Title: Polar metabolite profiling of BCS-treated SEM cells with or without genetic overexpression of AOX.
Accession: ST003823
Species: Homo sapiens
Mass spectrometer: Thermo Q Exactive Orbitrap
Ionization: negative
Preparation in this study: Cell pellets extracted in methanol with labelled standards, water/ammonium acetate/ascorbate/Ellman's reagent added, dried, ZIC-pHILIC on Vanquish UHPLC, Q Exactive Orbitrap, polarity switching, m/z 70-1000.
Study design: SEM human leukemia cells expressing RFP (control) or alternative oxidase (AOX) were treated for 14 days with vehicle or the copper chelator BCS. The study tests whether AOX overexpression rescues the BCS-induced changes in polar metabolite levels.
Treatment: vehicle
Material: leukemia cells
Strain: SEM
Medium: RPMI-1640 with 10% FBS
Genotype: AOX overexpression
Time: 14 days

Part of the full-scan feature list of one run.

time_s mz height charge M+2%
610 426.057 2.1e6 - -
613 606.074 6.6e6 1 6
618 91.022 2.3e6 - -
618 425.038 1.7e6 1 -
618 245.971 1.7e6 - -
618 407.027 1.4e6 1 -
619 94.980 3.8e6 - -
619 101.024 2.0e6 - -
621 145.014 3.5e6 1 -
621 207.015 3.3e6 1 -
622 163.025 4.0e6 - -
622 75.009 2.8e6 1 -
638 111.009 1.7e6 - -
641 179.056 1.6e7 1 1
641 115.003 3.4e6 - -
641 321.063 1.5e6 1 -
642 133.014 3.2e7 1 1
642 317.032 2.3e6 1 2
642 173.009 2.0e6 - -
656 437.019 1.4e6 - -
659 135.030 7.6e7 1 1
659 423.022 4.3e7 1 4
659 207.015 1.7e7 - -
659 422.026 1.1e7 - -
659 94.981 2.4e6 - -
664 505.988 1.4e7 1 -
664 527.957 3.8e6 - -
665 565.049 3.8e6 1 -
665 263.475 2.3e6 2 -
667 91.022 2.1e6 - -
671 136.033 1.4e6 - -
700 313.004 1.3e6 1 -
700 88.988 2.6e6 - -
702 165.040 6.4e6 1 1
702 209.030 3.1e6 - -
708 88.988 1.2e7 1 1
713 91.022 2.8e6 1 -
720 96.960 2.0e6 - -
725 482.961 3.9e6 1 -
725 154.014 2.8e6 1 -
731 191.020 1.5e7 1 -
731 111.009 1.6e6 - -
736 197.975 1.6e6 - -
737 153.997 6.2e7 - -
737 122.991 1.6e6 1 -
739 108.004 2.1e6 - -
740 197.977 3.6e6 - -
740 200.985 1.6e6 - -
742 197.987 4.4e8 1 5
742 153.997 9.0e7 - -
742 106.996 7.3e6 - -
742 155.993 3.7e6 - -
742 213.981 3.4e6 - -
742 151.994 2.4e6 - -
742 110.991 1.4e6 - -
743 123.999 1.2e7 1 4
743 175.025 1.1e7 - -
743 155.000 5.5e6 1 5
743 152.989 5.3e6 1 -
743 197.996 3.2e6 - -
743 169.992 1.8e6 - -
746 197.994 2.5e6 - -
746 129.019 1.7e6 - -
748 173.009 1.7e6 - -
757 94.981 2.3e6 - -
768 216.015 2.1e6 1 -
788 91.022 2.1e6 - -
799 91.022 2.0e6 - -
819 320.062 1.1e7 1 2
819 302.052 5.9e6 1 2
827 94.981 2.2e6 - -
827 91.022 1.8e6 - -
835 91.022 2.0e6 - -
845 173.104 2.5e6 - -
847 91.022 1.9e6 - -
862 91.022 2.1e6 - -
872 91.022 2.0e6 - -
906 91.022 2.1e6 - -
917 410.960 7.3e6 1 8
917 91.022 1.9e6 - -
926 94.980 2.1e6 - -
928 91.022 1.8e6 - -
945 91.022 2.0e6 - -
965 94.980 2.0e6 - -
965 91.022 1.9e6 - -
979 91.022 1.9e6 - -
998 91.022 2.2e6 - -
1007 94.981 1.9e6 - -
1064 91.022 2.0e6 - -
1067 94.980 2.1e6 - -
1071 100.985 8.5e6 - -
1071 140.978 1.8e6 - -
1072 94.980 2.1e6 - -
1077 122.967 3.3e7 - -
1077 204.971 3.3e6 - -
1077 140.978 2.3e6 - -
1077 401.370 1.5e6 - -
1077 96.988 1.5e6 - -
1078 482.871 1.3e6 1 -
1078 665.780 3.8e6 - -
1078 376.907 2.3e6 - -
1078 312.914 2.0e6 - -
1079 400.868 5.2e7 - -
1079 579.811 1.5e6 - -
1080 228.932 7.3e7 1 -
1080 294.903 4.8e7 - -
1080 347.886 1.8e7 1 -
1080 612.799 1.5e7 1 -
1080 268.924 1.4e7 - -
1080 718.764 7.1e6 - -
1080 930.693 5.0e6 - -
1080 559.815 4.1e6 - -
1080 738.759 3.7e6 - -
1080 94.980 2.1e6 - -
1080 844.728 2.0e6 - -
1080 877.713 1.8e6 - -
1080 335.899 1.7e6 - -
1080 80.012 1.5e6 - -
1081 546.824 9.2e6 - -
1081 166.957 1.1e7 - -
1081 685.779 4.0e6 - -
1081 632.795 3.7e6 - -
1081 791.743 2.9e6 - -
1081 652.791 2.1e6 - -
1081 453.850 1.5e6 - -
1083 188.939 3.8e7 1 1
1083 401.871 2.5e6 - -
1083 206.950 2.3e6 - -
1083 348.387 1.5e6 - -
1083 368.384 1.4e6 - -
1084 334.896 4.8e7 - -
1084 367.882 1.5e7 - -
1084 416.899 2.0e6 - -
1084 440.860 2.4e7 - -
1084 824.729 1.1e7 1 4
1084 94.980 2.1e6 - -
1084 145.983 2.0e6 - -
1084 897.708 1.5e6 1 -
1086 162.960 6.2e7 - -
1086 506.832 1.6e7 - -
1086 100.985 1.0e7 - -
1086 771.748 3.6e6 - -
1086 270.942 3.4e6 - -
1086 295.907 1.8e6 - -
1086 758.758 1.5e6 - -
1086 202.953 1.3e6 - -
1087 314.900 1.4e6 - -
1088 310.935 2.7e6 1 -
1089 184.968 1.7e6 - -
1093 283.264 2.2e6 1 -
1106 350.870 1.5e6 1 5
1106 416.842 1.3e6 1 5
1106 310.877 2.2e6 1 -
1108 244.906 3.2e6 1 -
1109 204.913 4.6e6 1 1
1109 178.934 1.6e6 - -
1112 138.941 2.8e6 - -
1112 260.879 1.8e6 1 -
1112 182.931 1.4e6 1 -
1114 72.970 1.6e6 - -
1116 220.887 3.9e6 - -
1117 276.853 1.3e6 1 -
1120 116.959 5.7e6 1 1
1120 160.949 1.8e6 - -
1122 91.022 2.0e6 - -
1123 236.861 3.4e6 1 1
1164 91.022 1.7e6 - -
1173 94.981 1.6e6 - -
1181 94.981 1.5e6 - -
